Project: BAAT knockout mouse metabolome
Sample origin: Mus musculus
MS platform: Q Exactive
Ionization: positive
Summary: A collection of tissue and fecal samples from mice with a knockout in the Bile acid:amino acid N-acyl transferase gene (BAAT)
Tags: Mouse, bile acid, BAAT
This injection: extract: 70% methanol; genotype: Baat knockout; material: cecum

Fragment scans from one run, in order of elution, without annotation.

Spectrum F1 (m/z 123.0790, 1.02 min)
(123.0794,5)
(96.0442,2)
(89.9833,1)
(83.9025,1)
(82.0525,100)
(68.1022,1)
